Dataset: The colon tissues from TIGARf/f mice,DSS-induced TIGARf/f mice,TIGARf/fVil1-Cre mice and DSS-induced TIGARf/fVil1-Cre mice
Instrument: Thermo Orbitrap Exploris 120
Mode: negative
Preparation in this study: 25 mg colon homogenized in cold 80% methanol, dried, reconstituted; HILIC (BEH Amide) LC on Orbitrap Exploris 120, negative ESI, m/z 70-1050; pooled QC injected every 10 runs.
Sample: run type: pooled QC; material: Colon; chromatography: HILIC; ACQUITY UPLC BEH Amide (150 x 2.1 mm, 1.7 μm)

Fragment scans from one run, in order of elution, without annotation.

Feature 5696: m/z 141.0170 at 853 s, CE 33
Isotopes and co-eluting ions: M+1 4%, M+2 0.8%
#M/Z, rel_int
59.0138, 100
141.0170, 10

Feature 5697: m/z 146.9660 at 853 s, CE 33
#M/Z, rel_int
61.9884, 100
146.9660, 11

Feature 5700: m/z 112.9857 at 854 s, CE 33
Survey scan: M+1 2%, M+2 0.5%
#M/Z, rel_int
68.9957, 100
112.9856, 31

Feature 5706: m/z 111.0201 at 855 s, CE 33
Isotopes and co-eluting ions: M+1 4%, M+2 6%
#M/Z, rel_int
68.0254, 8
111.0202, 100

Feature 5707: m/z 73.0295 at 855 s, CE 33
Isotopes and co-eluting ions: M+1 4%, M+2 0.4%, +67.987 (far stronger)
#M/Z, rel_int
65.7003, 1
73.0295, 100

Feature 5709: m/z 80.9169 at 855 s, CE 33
#M/Z, rel_int
51.9110, 1
80.9168, 100

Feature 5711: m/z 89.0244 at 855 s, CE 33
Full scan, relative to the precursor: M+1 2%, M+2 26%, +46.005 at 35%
#M/Z, rel_int
54.1303, 7
89.0244, 100

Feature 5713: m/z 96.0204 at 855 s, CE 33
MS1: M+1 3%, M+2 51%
#M/Z, rel_int
51.9281, 1
69.0095, 2
96.0204, 100

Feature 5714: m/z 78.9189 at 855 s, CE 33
#M/Z, rel_int
60.6348, 1
76.2039, 2
78.9187, 100

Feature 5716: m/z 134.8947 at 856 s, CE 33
#M/Z, rel_int
53.9386, 1
65.9985, 3
66.0096, 13
92.0253, 5
93.0207, 6
93.0274, 1
99.9257, 3
108.0316, 6
134.8947, 100

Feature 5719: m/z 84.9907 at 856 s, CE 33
#M/Z, rel_int
57.9934, 12
84.9907, 100

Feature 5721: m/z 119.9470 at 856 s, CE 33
#M/Z, rel_int
61.9883, 100
66.0098, 5
93.0206, 34
119.9468, 19

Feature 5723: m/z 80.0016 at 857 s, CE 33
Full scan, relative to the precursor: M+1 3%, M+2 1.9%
#M/Z, rel_int
50.9186, 2
80.0016, 100

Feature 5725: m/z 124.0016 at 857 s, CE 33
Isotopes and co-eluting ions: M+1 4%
#M/Z, rel_int
59.0139, 33
74.9917, 20
124.0008, 100

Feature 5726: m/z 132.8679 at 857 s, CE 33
#M/Z, rel_int
66.0098, 4
91.8897, 3
132.8678, 100

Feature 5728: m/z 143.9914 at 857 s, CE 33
#M/Z, rel_int
61.9884, 100

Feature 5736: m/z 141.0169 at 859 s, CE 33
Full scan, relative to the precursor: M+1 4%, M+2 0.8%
#M/Z, rel_int
59.0138, 100
141.0170, 10

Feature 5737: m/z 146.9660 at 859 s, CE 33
#M/Z, rel_int
61.9883, 100
146.9659, 12

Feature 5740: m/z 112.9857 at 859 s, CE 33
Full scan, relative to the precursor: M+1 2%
#M/Z, rel_int
68.9957, 100
112.9857, 30

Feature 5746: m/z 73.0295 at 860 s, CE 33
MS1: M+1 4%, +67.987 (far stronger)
#M/Z, rel_int
55.2738, 1
73.0295, 100

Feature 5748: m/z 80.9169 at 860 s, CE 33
#M/Z, rel_int
80.9169, 100
80.9652, 5
81.0050, 3
81.0332, 2

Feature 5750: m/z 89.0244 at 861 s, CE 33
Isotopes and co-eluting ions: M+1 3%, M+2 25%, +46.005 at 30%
#M/Z, rel_int
82.9174, 5
85.6671, 6
89.0244, 100

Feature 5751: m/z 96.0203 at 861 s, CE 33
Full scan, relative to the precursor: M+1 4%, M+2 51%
#M/Z, rel_int
79.9744, 1
96.0203, 100

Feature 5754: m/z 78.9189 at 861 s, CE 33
#M/Z, rel_int
53.5575, 1
63.9626, 1
64.7635, 1
78.9188, 100

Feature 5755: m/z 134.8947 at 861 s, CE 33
#M/Z, rel_int
65.0144, 2
65.9986, 6
66.0097, 23
72.0522, 1
78.8698, 1
79.1099, 1
92.0254, 5
93.0207, 12
99.9260, 2
108.0316, 20
108.0399, 3
134.8946, 100

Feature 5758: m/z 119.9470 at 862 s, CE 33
#M/Z, rel_int
61.9884, 100
66.0097, 5
93.0207, 35
119.9470, 20

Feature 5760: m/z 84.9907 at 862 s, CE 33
#M/Z, rel_int
57.9933, 8
84.9908, 100

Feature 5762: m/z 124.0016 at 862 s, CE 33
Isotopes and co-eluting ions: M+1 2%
#M/Z, rel_int
59.0141, 39
87.9169, 17
99.9926, 18
124.0017, 100

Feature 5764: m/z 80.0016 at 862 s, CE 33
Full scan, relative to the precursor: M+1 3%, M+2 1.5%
#M/Z, rel_int
79.9573, 3
80.0016, 100

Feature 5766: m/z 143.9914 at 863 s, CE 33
#M/Z, rel_int
61.9884, 100

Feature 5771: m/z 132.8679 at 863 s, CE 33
#M/Z, rel_int
132.8680, 100
132.9005, 10
133.0157, 7
133.0273, 18
133.0397, 16
133.0512, 5

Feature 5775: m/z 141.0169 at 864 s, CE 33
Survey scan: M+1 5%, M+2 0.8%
#M/Z, rel_int
59.0138, 100
141.0169, 10

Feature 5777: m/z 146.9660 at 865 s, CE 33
#M/Z, rel_int
61.9883, 100
146.9659, 12

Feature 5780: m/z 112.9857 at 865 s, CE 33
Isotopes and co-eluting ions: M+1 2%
#M/Z, rel_int
68.9958, 100
112.9857, 34

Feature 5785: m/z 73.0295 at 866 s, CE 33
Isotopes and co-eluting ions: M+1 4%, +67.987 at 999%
#M/Z, rel_int
72.9931, 10
73.0295, 100

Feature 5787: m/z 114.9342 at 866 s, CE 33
#M/Z, rel_int
71.0137, 3
71.0500, 1
97.9313, 15
114.9340, 100

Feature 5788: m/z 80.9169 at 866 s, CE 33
#M/Z, rel_int
80.9169, 100
80.9653, 6
81.0048, 2
81.0331, 2

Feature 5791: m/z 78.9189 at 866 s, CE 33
#M/Z, rel_int
64.9449, 1
78.9189, 100

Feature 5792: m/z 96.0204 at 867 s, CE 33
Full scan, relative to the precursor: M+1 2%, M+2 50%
#M/Z, rel_int
69.2387, 1
77.9695, 2
84.3564, 1
96.0204, 100

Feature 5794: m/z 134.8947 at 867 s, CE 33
#M/Z, rel_int
65.0145, 1
65.9986, 4
66.0097, 13
92.0255, 5
93.0210, 6
99.9258, 4
108.0317, 8
108.0398, 2
110.0444, 1
134.8946, 100

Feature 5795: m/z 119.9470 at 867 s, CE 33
#M/Z, rel_int
61.9883, 100
66.0096, 10
93.0206, 72
119.9468, 21

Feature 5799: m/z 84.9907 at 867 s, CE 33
#M/Z, rel_int
57.9935, 10
84.9908, 100

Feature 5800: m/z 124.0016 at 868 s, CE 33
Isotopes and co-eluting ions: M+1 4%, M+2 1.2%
#M/Z, rel_int
59.0138, 53
124.0024, 100

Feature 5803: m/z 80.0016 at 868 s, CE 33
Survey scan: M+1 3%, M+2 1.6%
#M/Z, rel_int
50.1088, 2
51.7727, 2
52.6708, 2
80.0016, 100

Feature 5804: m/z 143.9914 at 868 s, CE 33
#M/Z, rel_int
61.9884, 100

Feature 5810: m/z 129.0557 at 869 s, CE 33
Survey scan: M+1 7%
#M/Z, rel_int
85.0295, 8
129.0559, 100

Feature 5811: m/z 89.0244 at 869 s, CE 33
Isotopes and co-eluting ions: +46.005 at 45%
#M/Z, rel_int
53.4858, 5
54.1360, 6
63.9530, 5
83.8624, 6
89.0243, 100

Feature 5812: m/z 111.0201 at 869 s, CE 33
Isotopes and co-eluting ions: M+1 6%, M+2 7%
#M/Z, rel_int
68.0256, 15
84.0206, 5
111.0203, 100

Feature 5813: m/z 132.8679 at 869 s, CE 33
#M/Z, rel_int
58.9547, 3
66.0099, 3
67.0586, 3
132.8680, 100

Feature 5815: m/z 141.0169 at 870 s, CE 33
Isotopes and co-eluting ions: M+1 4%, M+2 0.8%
#M/Z, rel_int
59.0139, 100
141.0171, 10

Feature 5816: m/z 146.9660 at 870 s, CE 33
#M/Z, rel_int
61.9884, 100
146.9662, 11

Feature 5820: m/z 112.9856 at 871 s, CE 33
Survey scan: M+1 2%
#M/Z, rel_int
68.9958, 100
112.9857, 33

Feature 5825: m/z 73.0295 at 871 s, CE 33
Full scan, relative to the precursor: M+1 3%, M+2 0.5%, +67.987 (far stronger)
#M/Z, rel_int
72.9932, 10
73.0294, 100

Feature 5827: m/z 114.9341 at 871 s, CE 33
#M/Z, rel_int
71.0139, 2
71.0502, 2
80.9864, 1
97.9313, 14
114.9341, 100

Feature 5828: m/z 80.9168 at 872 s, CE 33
#M/Z, rel_int
80.9169, 100
80.9652, 6
81.0048, 2
81.0337, 1

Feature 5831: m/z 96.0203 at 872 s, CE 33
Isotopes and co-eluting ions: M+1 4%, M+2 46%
#M/Z, rel_int
62.9926, 1
69.0094, 1
77.9694, 1
96.0203, 100

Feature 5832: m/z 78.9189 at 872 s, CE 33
#M/Z, rel_int
56.1690, 1
62.5549, 1
78.9189, 100

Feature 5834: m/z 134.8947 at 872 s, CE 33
#M/Z, rel_int
62.9392, 1
65.9985, 4
66.0097, 14
92.0254, 7
93.0206, 5
93.0276, 1
99.9255, 2
108.0227, 1
108.0316, 6
108.0399, 2
134.8946, 100

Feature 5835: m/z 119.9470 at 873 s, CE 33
#M/Z, rel_int
61.9884, 100
66.0098, 10
93.0207, 67
119.9471, 17

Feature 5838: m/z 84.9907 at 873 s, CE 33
#M/Z, rel_int
57.9935, 100
